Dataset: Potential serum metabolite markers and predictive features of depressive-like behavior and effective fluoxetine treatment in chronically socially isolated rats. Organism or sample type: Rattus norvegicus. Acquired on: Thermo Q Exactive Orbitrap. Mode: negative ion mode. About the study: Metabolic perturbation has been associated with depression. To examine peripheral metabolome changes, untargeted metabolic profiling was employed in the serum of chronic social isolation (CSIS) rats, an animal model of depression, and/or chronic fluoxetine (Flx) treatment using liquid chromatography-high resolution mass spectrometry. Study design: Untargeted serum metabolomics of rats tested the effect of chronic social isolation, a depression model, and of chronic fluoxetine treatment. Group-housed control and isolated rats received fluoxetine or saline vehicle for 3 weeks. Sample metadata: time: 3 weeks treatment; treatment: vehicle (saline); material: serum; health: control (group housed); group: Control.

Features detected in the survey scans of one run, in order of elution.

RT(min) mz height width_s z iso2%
5.67 191.9946 1.2e4 148 - -
5.73 103.0411 3.5e5 50 - -
5.73 89.0224 3.2e5 36 - -
5.73 203.0376 2.4e5 56 - -
5.73 129.0570 2.1e5 37 - -
5.73 533.1444 1.2e5 13 - -
5.73 158.0468 1.0e5 20 - -
5.73 96.0099 9.7e4 106 - -
5.73 473.1809 9.5e4 17 - -
5.73 85.0299 4.1e4 33 - -
5.73 470.3486 3.9e4 13 - -
5.73 281.2485 2.8e4 13 - -
5.73 188.0461 2.0e4 46 - -
5.73 68.0142 1.3e4 46 - -
5.73 245.0474 1.2e4 40 - -
5.73 264.1088 1.1e4 13 - -
5.78 308.1172 2.9e5 33 1 7
5.78 231.0988 1.4e5 23 1 -
5.78 567.1289 7.7e4 17 - -
5.78 507.1648 5.9e4 17 - -
5.78 155.0473 5.3e4 26 - -
5.78 153.0204 5.1e4 17 - -
5.78 236.9713 4.4e4 13 - -
5.78 69.0094 2.0e4 129 - -
5.78 466.2042 1.4e4 13 - -
5.78 260.0773 1.1e4 17 - -
5.84 232.9764 4.3e5 17 1 -
5.84 173.0575 3.6e5 20 1 6
5.84 619.2723 2.1e5 33 1 -
5.84 282.1346 1.5e5 23 1 -
5.84 235.0687 1.1e5 17 - -
5.84 208.0620 1.1e5 20 - -
5.84 157.0377 8.9e4 17 - -
5.84 653.2566 7.7e4 13 1 -
5.84 362.1013 6.7e4 20 - -
5.84 186.0931 6.0e4 23 - -
5.84 144.0829 5.0e4 20 - -
5.84 399.1474 4.2e4 17 - -
5.84 276.0180 3.2e4 20 - -
5.84 263.0227 2.7e4 17 - -
5.84 311.0770 2.7e4 17 - -
5.84 364.0168 2.6e4 23 - -
5.84 629.2993 2.5e4 26 - -
5.84 364.0981 2.0e4 17 - -
5.84 236.0526 1.9e4 20 - -
5.84 216.1099 1.9e4 16 - -
5.84 303.0540 1.8e4 17 - -
5.84 490.0261 1.7e4 13 - -
5.84 291.1584 1.7e4 13 - -
5.89 389.1202 3.0e5 20 1 5
5.89 336.1518 2.1e5 20 - -
5.89 206.0827 1.4e5 23 1 -
5.89 219.0322 7.3e4 53 - -
5.89 133.0519 6.9e4 102 - -
5.89 444.3328 6.0e4 13 - -
5.89 166.0155 4.5e4 60 - -
5.89 432.1508 3.6e4 20 - -
5.89 502.1566 2.8e4 17 - -
5.89 773.5340 2.8e4 16 - -
5.89 411.1023 2.3e4 17 - -
5.89 164.0728 2.3e4 20 - -
5.89 216.0566 1.7e4 60 - -
5.89 143.0724 1.4e4 53 - -
5.89 203.0569 1.3e4 102 - -
5.89 579.3906 1.1e4 17 - -
5.89 157.0517 9.7e3 26 - -
5.95 251.0862 1.9e5 13 1 -
5.95 142.0520 1.9e5 23 1 57
5.95 186.0416 4.0e4 33 - -
5.95 185.0575 3.9e4 16 - -
5.95 261.0728 2.8e4 20 - -
5.95 100.0413 2.5e4 26 - -
5.95 745.5037 2.1e4 16 1 -
5.95 108.0467 1.3e4 16 - -
5.95 219.0517 9.9e3 26 - -
6.00 144.0466 2.4e5 16 - -
6.00 188.0361 2.3e5 16 - -
6.00 805.4170 2.1e5 16 1 12
6.00 204.0518 1.8e5 16 - -
6.00 280.0785 1.0e5 16 - -
6.00 332.0736 6.1e4 10 - -
6.00 137.0368 6.1e4 16 - -
6.00 315.0836 6.1e4 10 - -
6.00 190.0730 3.4e4 30 - -
6.00 747.5184 3.3e4 16 - -
6.00 61.9864 2.6e4 92 - -
6.00 359.1345 2.4e4 69 - -
6.00 181.0186 2.4e4 30 - -
6.00 195.0339 1.8e4 73 - -
6.00 119.0264 1.7e4 49 - -
6.00 621.2784 1.6e4 26 - -
6.00 263.0773 1.6e4 40 - -
6.06 280.0860 2.3e5 16 1 -
6.06 510.2303 2.2e5 13 1 -
6.06 191.0205 1.4e5 69 1 -
6.06 347.0983 1.1e5 13 - -
6.06 468.1721 8.7e4 26 1 -
6.06 390.1575 8.4e4 26 1 -
6.06 481.1825 7.1e4 13 - -
6.06 392.0656 4.1e4 26 - -
6.06 89.0159 3.9e4 40 - -
6.06 416.1232 3.5e4 36 - -
6.06 350.1277 3.4e4 20 - -
6.06 412.1823 2.9e4 20 - -
6.06 425.1025 2.8e4 13 - -
6.06 544.2148 2.8e4 16 - -
6.06 479.1887 2.7e4 16 - -
6.06 335.1343 2.5e4 46 - -
6.06 378.1589 2.3e4 20 - -
6.06 173.0940 2.3e4 20 - -
6.06 378.0324 2.2e4 10 - -
6.06 601.2646 2.2e4 23 - -
6.06 440.1776 2.2e4 26 - -
6.06 236.0600 2.0e4 26 - -
6.06 389.1613 2.0e4 20 - -
6.06 346.1678 2.0e4 26 - -
6.06 433.0680 1.9e4 36 - -
6.06 332.1743 1.9e4 23 - -
6.06 199.0731 1.8e4 20 - -
6.06 641.2536 1.7e4 23 - -
6.06 294.1558 1.6e4 23 - -
6.06 458.0383 1.2e4 13 - -
6.11 248.1504 4.5e5 20 1 -
6.11 299.1572 3.0e5 36 1 -
6.11 328.1169 3.0e5 26 1 34
6.11 152.1091 1.5e5 20 1 -
6.11 447.1341 1.5e5 17 1 -
6.11 592.3048 1.3e5 17 1 -
6.11 301.0564 1.3e5 26 1 -
6.11 398.1667 1.2e5 26 1 -
6.11 115.0778 1.2e5 23 - -
6.11 362.1530 8.0e4 36 - -
6.11 607.2693 6.9e4 17 1 -
6.11 140.1094 5.5e4 23 - -
6.11 309.0437 5.1e4 13 - -
6.11 527.1552 4.6e4 13 - -
6.11 110.0988 4.2e4 23 - -
6.11 393.0368 4.1e4 17 - -
6.11 138.0320 4.1e4 63 - -
6.11 134.0988 3.9e4 20 - -
6.11 360.1277 3.9e4 26 - -
6.11 454.0444 3.7e4 33 - -
6.11 594.2042 3.7e4 20 - -
6.11 510.2526 3.5e4 13 - -
6.11 456.0413 3.5e4 30 - -
6.11 361.1502 3.1e4 33 - -
6.11 194.1192 2.9e4 20 - -
6.11 382.1716 2.7e4 30 - -
6.11 124.0417 2.6e4 13 - -
6.11 254.1644 2.2e4 20 - -
6.11 136.0416 2.2e4 20 - -
6.11 352.1436 2.1e4 13 - -
6.11 426.1617 2.0e4 23 - -
6.11 73.0365 2.0e4 23 - -
6.11 593.2741 1.9e4 17 - -
6.11 170.1196 1.8e4 40 - -
6.11 420.1486 1.6e4 36 - -
6.11 218.0357 1.6e4 49 - -
6.11 405.1562 1.3e4 26 - -
6.11 165.0236 9.8e3 23 - -
6.17 91.0043 4.7e5 43 - -
6.17 246.9919 4.6e5 13 - -
6.17 89.0477 6.0e4 36 - -
6.17 406.1524 4.4e4 30 - -
6.17 130.0885 4.1e4 46 - -
6.17 179.1159 3.9e4 43 - -
6.17 230.1400 1.9e4 36 - -
6.17 298.1539 1.2e4 26 - -
6.17 233.1551 1.1e4 30 - -
6.17 173.9634 9.9e3 26 - -
6.17 80.9752 9.2e3 20 - -
6.22 250.0641 3.6e5 16 1 29
6.22 286.0027 3.3e5 13 - -
6.22 221.0671 1.0e5 16 - -
6.22 294.0652 7.5e4 13 - -
6.22 377.1176 6.8e4 30 1 -
6.22 288.1089 5.6e4 20 - -
6.22 318.0651 3.4e4 13 - -
6.22 350.0990 2.9e4 30 - -
6.22 472.2033 2.5e4 23 - -
6.22 204.0409 2.3e4 69 - -
6.22 590.2461 2.2e4 17 - -
6.22 231.0321 2.2e4 66 - -
6.22 155.9530 1.4e4 46 - -
6.22 174.0029 9.6e3 20 - -
6.28 389.1233 2.2e5 13 - -
6.28 153.0204 1.5e5 16 - -
6.28 109.0308 1.4e5 13 - -
6.28 268.0496 1.2e5 16 - -
6.28 642.2611 4.8e4 13 - -
6.28 247.0030 4.5e4 13 - -
6.28 157.0264 4.1e4 16 - -
6.28 259.9628 2.3e4 82 - -
6.28 248.9219 2.2e4 96 - -
6.28 379.1613 2.2e4 23 - -
6.28 764.5240 1.8e4 16 - -
6.28 723.4970 1.6e4 26 - -
6.33 278.0702 1.2e5 16 - -
6.33 243.9681 8.5e4 116 - -
6.33 89.0157 5.2e4 53 - -
